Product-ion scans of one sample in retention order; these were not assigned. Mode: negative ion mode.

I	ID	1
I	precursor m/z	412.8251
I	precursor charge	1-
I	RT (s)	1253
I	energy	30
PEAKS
82.9531/21|370.8690/6|412.8252/1000

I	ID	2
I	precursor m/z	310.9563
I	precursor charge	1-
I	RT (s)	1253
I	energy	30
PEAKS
274.8811/1000|292.8917/550

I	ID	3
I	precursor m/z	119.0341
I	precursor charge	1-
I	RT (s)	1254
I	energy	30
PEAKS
50.1471/816|53.0933/793|66.7816/757|74.5071/925|88.1752/862|
93.9723/922|94.0290/1000|103.5614/854|105.5677/912

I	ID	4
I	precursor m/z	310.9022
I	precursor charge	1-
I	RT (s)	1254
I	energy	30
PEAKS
274.8812/1000|292.8918/561

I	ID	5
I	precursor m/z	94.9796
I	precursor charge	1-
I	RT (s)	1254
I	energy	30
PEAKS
76.9690/1000|94.9797/265

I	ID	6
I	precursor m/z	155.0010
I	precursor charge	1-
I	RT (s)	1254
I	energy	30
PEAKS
59.0128/1000

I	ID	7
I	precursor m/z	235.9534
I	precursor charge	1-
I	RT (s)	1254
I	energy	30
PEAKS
61.9873/1000

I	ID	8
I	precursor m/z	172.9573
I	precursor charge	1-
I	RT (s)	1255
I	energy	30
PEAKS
154.9467/1000|172.9574/132

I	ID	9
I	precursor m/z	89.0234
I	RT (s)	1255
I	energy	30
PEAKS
71.0128/18|89.0235/1000

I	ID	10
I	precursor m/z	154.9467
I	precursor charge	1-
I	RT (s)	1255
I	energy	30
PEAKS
59.0128/1000|154.9467/216

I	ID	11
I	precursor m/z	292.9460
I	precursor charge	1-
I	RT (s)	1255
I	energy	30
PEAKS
232.9247/190|274.8813/1000

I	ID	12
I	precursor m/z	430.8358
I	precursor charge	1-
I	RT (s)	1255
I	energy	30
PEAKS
412.8253/1000

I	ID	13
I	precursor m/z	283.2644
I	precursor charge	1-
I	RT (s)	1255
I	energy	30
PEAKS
201.0252/7|283.2644/1000

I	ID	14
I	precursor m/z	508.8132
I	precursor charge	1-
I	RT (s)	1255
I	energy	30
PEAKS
412.8248/47|490.8025/412|508.8133/1000

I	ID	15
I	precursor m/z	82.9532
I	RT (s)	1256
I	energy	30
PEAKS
66.9582/39|82.9532/1000

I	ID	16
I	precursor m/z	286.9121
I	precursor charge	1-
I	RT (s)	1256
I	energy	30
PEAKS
232.9246/1000

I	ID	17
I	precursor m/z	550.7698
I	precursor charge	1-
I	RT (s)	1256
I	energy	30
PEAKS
274.8813/106|532.7590/527|550.7698/1000

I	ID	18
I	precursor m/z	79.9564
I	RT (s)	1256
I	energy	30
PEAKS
79.9097/13|79.9564/1000|80.0017/7

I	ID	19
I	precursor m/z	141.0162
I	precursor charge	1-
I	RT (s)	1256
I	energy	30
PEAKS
50.3918/127|56.0972/138|56.1263/140|56.6317/133|59.0128/1000|
63.4321/144|67.1768/141|73.9266/143|84.7535/162|92.1177/146|
102.1855/152|107.2810/185

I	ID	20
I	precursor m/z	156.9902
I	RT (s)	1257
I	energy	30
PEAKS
59.0128/1000|61.0170/67

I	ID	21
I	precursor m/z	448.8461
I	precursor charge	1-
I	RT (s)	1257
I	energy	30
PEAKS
412.8253/1000

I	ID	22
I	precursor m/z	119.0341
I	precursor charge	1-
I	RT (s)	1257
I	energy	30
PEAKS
54.2958/755|70.5447/1000|77.1216/850|81.2641/751|81.7191/835|
87.7290/951|94.4453/861

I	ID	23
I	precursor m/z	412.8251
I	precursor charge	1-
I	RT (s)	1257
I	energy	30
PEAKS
82.9531/24|370.8690/5|412.8253/1000

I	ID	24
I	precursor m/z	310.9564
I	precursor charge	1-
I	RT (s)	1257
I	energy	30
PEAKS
274.8810/1000|292.8916/559

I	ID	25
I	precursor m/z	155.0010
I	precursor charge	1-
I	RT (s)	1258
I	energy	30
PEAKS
59.0128/1000

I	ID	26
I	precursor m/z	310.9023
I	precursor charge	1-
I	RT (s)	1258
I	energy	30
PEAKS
274.8813/1000|292.8918/554

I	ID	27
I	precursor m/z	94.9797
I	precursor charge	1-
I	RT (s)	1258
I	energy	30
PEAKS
76.9691/1000|94.9797/248

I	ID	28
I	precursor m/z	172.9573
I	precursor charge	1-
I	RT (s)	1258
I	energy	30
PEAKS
154.9467/1000|172.9573/142

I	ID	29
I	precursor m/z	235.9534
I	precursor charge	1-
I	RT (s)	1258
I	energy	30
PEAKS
61.9873/1000|217.9096/41

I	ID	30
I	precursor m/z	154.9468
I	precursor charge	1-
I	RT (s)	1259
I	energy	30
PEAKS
59.0128/1000|154.9467/228

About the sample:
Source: Mus musculus
MS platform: Thermo Q Exactive HF-X Orbitrap
Preparation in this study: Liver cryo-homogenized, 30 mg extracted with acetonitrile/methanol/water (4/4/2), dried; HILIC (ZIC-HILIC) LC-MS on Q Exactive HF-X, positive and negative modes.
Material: Liver
Genotype: wild type
Treatment: fed (control)
Extract: acetonitrile/methanol/water 4/4/2
Method: HILIC negative mode
Data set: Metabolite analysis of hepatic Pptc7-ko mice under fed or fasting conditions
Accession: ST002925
